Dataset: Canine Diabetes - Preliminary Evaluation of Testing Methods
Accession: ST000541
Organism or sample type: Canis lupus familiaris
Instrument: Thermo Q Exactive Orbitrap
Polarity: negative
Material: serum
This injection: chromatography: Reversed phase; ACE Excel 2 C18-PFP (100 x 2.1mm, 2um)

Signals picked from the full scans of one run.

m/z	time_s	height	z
168.9894	514	1.3e6	1
249.0879	516	2.3e6	1
209.0454	518	1.4e6	1
192.0664	519	1.4e6	1
187.0070	520	3.3e7	1
254.9944	520	1.0e6	1
174.9560	521	5.0e6	1
165.0556	524	3.5e6	1
171.0663	525	1.3e6	1
201.0227	525	6.2e7	1
269.0099	525	2.4e6	1
206.0819	526	3.9e6	1
160.8421	526	1.3e6	-
162.8391	526	1.3e6	-
279.0442	527	4.6e6	1
230.9967	528	2.8e6	1
231.0773	532	8.9e6	1
299.0647	532	8.2e5	1
159.0663	536	9.7e5	1
115.0764	536	8.7e5	1
291.0908	537	1.3e6	1
176.0716	543	4.9e7	1
244.0589	543	3.6e6	1
306.0295	543	8.3e5	1
375.1324	543	8.0e5	1
234.0302	543	8.0e5	1
231.0774	549	1.4e6	1
333.1554	550	1.1e6	1
164.0354	550	7.8e5	1
245.0928	551	4.4e6	1
240.0335	553	3.3e7	1
308.0209	553	2.0e6	1
350.1508	553	1.3e6	1
160.8421	553	1.0e6	1
187.0975	553	8.9e6	1
209.0794	553	7.5e5	1
204.0665	554	1.2e7	1
272.0539	554	9.3e5	1
251.0593	560	8.5e5	1
218.0855	561	6.4e6	1
199.0070	563	1.6e6	1
335.0230	572	2.2e6	1
199.0975	574	1.5e6	1
194.0458	578	9.6e5	1
144.0455	583	1.4e6	1
245.0487	585	1.7e6	1
201.1132	591	2.6e6	1
160.8421	594	8.4e5	1
229.0616	594	1.3e7	1
185.0720	594	1.4e6	1
297.0491	594	1.4e6	1
213.0227	595	1.5e7	1
141.0495	598	6.4e6	1
171.1027	599	1.1e6	1
137.0244	599	4.4e6	1
223.0069	599	1.3e6	-
514.2841	599	5.3e6	1
160.8421	600	9.0e5	-
162.8391	600	9.3e5	-
206.0458	600	9.1e7	1
280.1189	600	7.9e7	1
561.2451	600	1.1e7	1
583.2270	600	5.3e6	1
163.0401	600	2.1e6	1
119.0502	600	1.9e6	1
316.0956	600	1.3e6	1
106.0409	600	9.5e5	1
348.1063	601	4.0e6	1
410.0766	601	7.2e5	-
357.1012	605	8.0e5	1
213.0226	607	3.2e6	1
196.0250	618	2.5e6	1
186.0560	620	4.6e6	1
369.2280	620	6.1e6	1
205.0617	629	1.6e6	1
253.1080	629	1.8e6	1
242.1761	633	3.0e6	1
225.1496	637	9.4e5	1
335.1248	640	1.1e6	1
254.0935	641	8.7e5	1
293.1394	642	1.4e6	1
83.0246	644	1.1e6	1
369.2280	646	1.6e6	1
106.0409	651	1.9e6	1
156.0666	653	5.9e7	1
230.1396	653	3.6e7	1
298.1270	653	4.3e6	1
483.2687	653	1.6e6	1
288.0982	653	7.9e5	-
267.1236	656	1.6e6	1
329.2331	657	5.2e6	1
556.3253	657	9.2e5	-
329.2331	664	5.4e6	1
169.0870	673	1.3e6	1
213.0152	675	8.3e5	1
190.9284	679	7.1e5	1
275.0594	680	7.1e5	1
190.0509	685	9.5e7	1
264.1239	685	6.2e7	1
529.2553	685	5.3e6	1
332.1114	685	4.3e6	1
551.2371	685	2.2e6	1
147.0451	685	2.1e6	1
322.0826	685	8.1e5	-
590.2483	686	8.2e5	1
568.2662	686	2.9e6	1
229.0617	687	3.1e7	1
303.1349	687	4.0e7	1
607.2772	687	4.3e6	1
371.1222	687	3.3e6	1
629.2591	687	1.2e6	1
91.0032	689	9.5e6	-
83.0246	690	7.8e5	-
329.2331	699	4.0e6	1
293.1758	727	5.5e6	1
309.1706	730	9.7e5	1
112.9856	735	7.9e6	-
410.2214	752	9.4e5	1
420.2502	752	5.1e6	1
374.2440	752	9.0e5	1
586.3147	753	1.4e6	1
512.2990	754	3.8e6	1
239.1287	756	1.0e6	1
586.3146	760	3.2e6	1
311.1863	761	8.9e5	1
293.1758	766	8.9e6	1
315.2538	766	9.3e5	1
538.3148	768	1.6e6	1
279.1963	769	3.1e6	1
500.2783	775	9.7e5	1
315.2537	777	4.6e6	1
564.3303	778	5.5e6	1
588.3304	779	3.7e6	1
612.3304	780	1.5e6	1
476.2781	782	2.7e6	1
524.2781	782	1.3e6	1
500.2784	783	1.6e6	1
612.3304	786	3.1e6	1
588.3303	787	7.5e6	1
129.9363	787	8.1e5	-
173.9260	787	1.1e6	-
564.3304	788	1.9e7	1
632.3179	788	7.8e5	-
293.1758	788	7.6e5	1
614.3459	793	1.4e6	1
194.0820	798	2.4e6	1
614.3460	800	3.6e6	1
540.3302	802	6.1e6	1
452.2781	807	3.1e6	1
317.2119	807	1.2e6	1
590.3459	808	1.2e6	1
277.1443	812	1.1e6	1
530.3019	813	9.4e5	1
540.3303	813	3.2e7	1
612.2607	813	1.3e6	1
608.3178	813	1.0e6	1
566.3459	815	1.4e6	1
478.2938	818	8.6e5	1
297.2433	822	9.4e5	1
638.2765	824	7.5e5	-
566.3459	825	1.2e7	1
319.2275	835	6.5e6	1
221.1545	839	1.1e6	1
554.3461	845	1.0e6	1
233.1545	852	1.1e6	1
239.0674	859	1.0e6	1
802.5605	862	9.3e5	-
826.5606	864	2.7e6	-
568.3618	867	4.4e6	1
299.2590	867	8.5e5	1
480.3095	869	2.7e6	1
827.5640	872	1.4e6	-
216.8535	872	8.6e5	-
568.3617	878	2.4e7	1
640.2922	878	1.8e6	1
106.0409	885	4.4e6	1
239.0594	889	7.7e5	-
106.0409	903	4.2e6	1
83.0246	903	7.3e5	1
852.5760	912	1.1e6	-
250.1446	914	2.9e6	1
301.2171	919	1.8e6	1
106.0409	934	4.2e6	-
118.9268	935	1.2e6	-
327.2327	944	3.1e6	1
117.9286	944	5.3e6	-
216.8535	945	1.3e6	-
106.0409	955	5.9e6	1
303.2328	958	4.6e6	1
116.9285	959	4.6e7	-
134.8947	959	6.8e6	-
136.8916	959	2.3e6	-
135.8947	959	8.1e5	-
106.0409	972	5.6e6	1
144.9234	973	8.1e6	-
100.9334	973	7.7e6	-
115.9208	973	1.5e6	-
135.9709	973	8.6e5	-
184.9158	973	8.0e5	-
279.2327	973	1.1e6	1
101.9335	973	1.0e6	1
114.9342	974	2.4e6	-
145.9233	974	8.7e5	-
146.9231	1006	1.1e6	-
132.8679	1008	1.7e6	-
134.8654	1012	1.7e6	-
828.5751	1017	8.8e5	-
192.9286	1018	9.3e5	-
160.9354	1020	8.8e5	-
803.5640	1020	1.2e6	-
131.0363	1021	2.2e7	1
106.0409	1021	1.4e7	1
133.0519	1021	3.6e6	1
172.0629	1021	2.0e6	1
149.0468	1021	1.5e6	1
99.0197	1021	1.5e6	1
123.0313	1021	8.3e5	-
147.0676	1021	7.6e5	1
134.0598	1021	7.5e5	-
124.0516	1021	7.3e5	-
83.0246	1021	2.4e7	1
110.0359	1021	5.7e6	1
107.0361	1021	4.3e6	1
147.0312	1021	2.0e6	1
135.0313	1021	1.1e6	1
124.0153	1021	9.9e5	-
82.0168	1021	8.8e5	-
133.0156	1021	8.4e5	-
174.0421	1021	7.2e5	-
90.0094	1022	1.4e7	1
92.0250	1022	1.2e7	1
117.0207	1022	1.0e7	1
118.0411	1022	6.9e6	1
122.0360	1022	6.2e6	1
120.0204	1022	5.4e6	1
141.0207	1022	5.4e6	1
145.0519	1022	4.7e6	1
143.0363	1022	4.2e6	-
108.0202	1022	3.9e6	1
105.0331	1022	3.6e6	-
157.0518	1022	3.4e6	1
130.0285	1022	3.3e6	-
104.0252	1022	3.2e6	1
134.0360	1022	2.9e6	1
93.0091	1022	2.6e6	-
121.0281	1022	2.6e6	-
118.0047	1022	2.5e6	1
170.0472	1022	2.5e6	-
119.0488	1022	2.5e6	1
132.0204	1022	2.4e6	1
156.0316	1022	2.3e6	1
158.0471	1022	2.2e6	-
142.0159	1022	2.1e6	1
107.0250	1022	2.0e6	-
120.0566	1022	1.7e6	1
128.0130	1022	1.7e6	-
119.0363	1022	1.5e6	1
159.0312	1022	1.5e6	-
102.0096	1022	1.4e6	-
161.0468	1022	1.4e6	-
95.0247	1022	1.4e6	1
132.0566	1022	1.4e6	-
182.0472	1022	1.3e6	-
107.0124	1022	1.2e6	-
146.0360	1022	1.2e6	-
159.0676	1022	1.2e6	1
184.0628	1022	1.1e6	-
132.0319	1022	1.1e6	-
168.0317	1022	1.1e6	-
146.0473	1022	9.7e5	1
144.0318	1022	8.7e5	-
104.0127	1022	8.5e5	-
145.0156	1022	8.3e5	1
169.0399	1022	8.2e5	-
158.0362	1022	8.0e5	-
173.0467	1022	7.8e5	-
136.0516	1022	7.5e5	1
158.0602	1022	7.3e5	-
150.0308	1022	7.3e5	-
116.0254	1022	1.8e7	1
130.0410	1022	5.4e6	1
103.0174	1022	3.8e6	1
155.0363	1022	3.5e6	-
144.0441	1022	3.3e6	-
144.0203	1022	1.3e6	-
167.0362	1022	1.2e6	-
80.0011	1022	1.2e6	1
142.0285	1022	1.0e6	-
144.0565	1022	9.5e5	-
129.0333	1022	2.9e6	1
142.0410	1022	2.0e6	-
124.0278	1022	1.2e6	-
169.0519	1022	1.2e6	-
154.0285	1022	1.2e6	-
168.0442	1022	8.5e5	-
89.0141	1023	7.0e6	-
114.0098	1023	3.3e6	1
91.0298	1023	2.8e6	-
140.0254	1023	2.3e6	-
128.0255	1023	2.2e6	-
115.0302	1023	1.7e6	-
127.0177	1023	1.1e6	1
154.0411	1023	7.2e5	-
117.0332	1023	1.9e6	-
113.0145	1023	1.1e6	1
88.0063	1023	7.6e5	-
88.0063	1024	8.3e5	-
79.0296	1024	7.9e5	1
